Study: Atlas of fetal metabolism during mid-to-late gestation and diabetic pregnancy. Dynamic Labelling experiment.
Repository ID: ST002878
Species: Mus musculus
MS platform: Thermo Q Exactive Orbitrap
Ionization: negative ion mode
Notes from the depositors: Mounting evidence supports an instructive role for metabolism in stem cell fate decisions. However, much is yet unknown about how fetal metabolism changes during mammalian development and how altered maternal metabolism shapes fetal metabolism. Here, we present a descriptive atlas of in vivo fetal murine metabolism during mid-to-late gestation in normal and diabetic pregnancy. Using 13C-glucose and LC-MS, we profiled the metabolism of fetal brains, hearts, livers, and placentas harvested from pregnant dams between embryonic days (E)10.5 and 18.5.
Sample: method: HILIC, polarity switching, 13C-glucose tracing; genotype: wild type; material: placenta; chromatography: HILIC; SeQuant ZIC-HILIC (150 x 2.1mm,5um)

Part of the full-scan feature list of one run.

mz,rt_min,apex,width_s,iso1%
775.0592,10.54,3.7e4,13,-
275.0877,10.54,3.0e4,13,-
769.0501,10.54,3.0e4,13,-
132.8665,10.54,2.3e4,37,-
366.9357,10.54,1.8e4,13,-
114.9349,10.54,1.6e4,165,-
173.0807,10.54,1.5e4,334,-
199.1328,10.54,1.5e4,340,-
127.0387,10.54,1.3e4,113,-
126.0546,10.54,1.2e4,20,-
554.1216,10.60,2.1e5,16,-
677.0889,10.60,1.0e5,16,28
402.9938,10.60,7.6e4,16,-
671.0807,10.60,5.8e4,16,-
793.0942,10.60,3.7e4,13,-
815.0777,10.60,3.4e4,13,-
476.0701,10.60,3.3e4,16,-
844.2129,10.60,3.1e4,13,-
693.0635,10.60,3.0e4,16,-
689.0451,10.60,2.7e4,20,-
291.0827,10.60,2.3e4,17,-
149.0595,10.60,1.1e4,33,-
504.9423,10.65,1.6e5,13,-
395.0866,10.65,1.1e5,13,-
275.0169,10.65,8.1e4,16,-
128.0703,10.65,5.4e4,19,-
187.1441,10.65,4.9e4,13,-
526.9236,10.65,4.9e4,13,-
113.0343,10.65,4.3e4,13,-
278.9200,10.65,2.3e4,139,-
259.9131,10.65,1.3e4,23,-
163.1116,10.65,1.2e4,107,-
131.0246,10.71,1.3e5,13,-
308.0566,10.71,1.2e5,92,-
463.9974,10.71,6.7e4,13,-
132.0284,10.71,5.2e4,23,-
356.8972,10.71,2.2e4,39,-
408.8896,10.71,2.0e4,76,-
125.8988,10.71,1.7e4,82,-
94.9824,10.71,1.5e4,23,-
